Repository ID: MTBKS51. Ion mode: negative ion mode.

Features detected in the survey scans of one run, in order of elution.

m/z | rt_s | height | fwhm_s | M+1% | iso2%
918.144 | 98 | 9.7e0 | 6 | - | -
442.047 | 98 | 7.8e0 | 4 | - | -
949.005 | 98 | 5.1e0 | 6 | - | -
436.546 | 99 | 5.8e1 | 5 | - | -
436.356 | 99 | 3.5e1 | 6 | - | -
1366.091 | 99 | 1.9e1 | 3 | - | -
537.975 | 99 | 1.3e1 | 4 | - | -
895.078 | 99 | 4.4e1 | 8 | - | -
929.015 | 99 | 2.5e1 | 5 | - | -
1026.990 | 99 | 1.6e1 | 6 | - | -
103.923 | 99 | 1.2e1 | 17 | - | -
373.050 | 100 | 5.1e1 | 10 | - | -
183.025 | 100 | 1.2e1 | 5 | - | -
584.929 | 100 | 1.0e1 | 5 | - | -
159.900 | 100 | 7.1e0 | 3 | - | -
491.968 | 100 | 1.7e1 | 4 | - | -
215.938 | 100 | 5.6e0 | 3 | - | -
565.059 | 101 | 2.9e1 | 14 | - | -
435.360 | 101 | 1.2e1 | 5 | - | -
527.930 | 101 | 6.1e0 | 3 | - | -
265.896 | 101 | 6.1e0 | 7 | - | -
452.052 | 102 | 2.3e1 | 3 | - | -
126.951 | 102 | 1.9e1 | 7 | - | -
116.928 | 102 | 1.5e1 | 4 | - | -
388.994 | 102 | 1.0e1 | 4 | - | -
266.891 | 103 | 1.5e1 | 5 | - | -
299.918 | 103 | 5.1e0 | 3 | - | -
115.005 | 104 | 1.9e1 | 8 | - | -
170.942 | 104 | 1.6e1 | 2 | - | -
111.008 | 104 | 5.8e0 | 4 | - | -
418.017 | 104 | 1.6e1 | 5 | - | -
134.869 | 104 | 7.1e0 | 9 | - | -
306.082 | 105 | 2.0e1 | 7 | - | -
137.012 | 105 | 4.7e1 | 10 | - | -
663.084 | 105 | 6.1e0 | 4 | - | -
452.026 | 106 | 2.5e1 | 3 | - | -
307.073 | 106 | 6.1e0 | 4 | - | -
102.955 | 106 | 1.2e1 | 7 | - | -
159.901 | 106 | 9.1e0 | 3 | - | -
156.898 | 107 | 7.1e0 | 4 | - | -
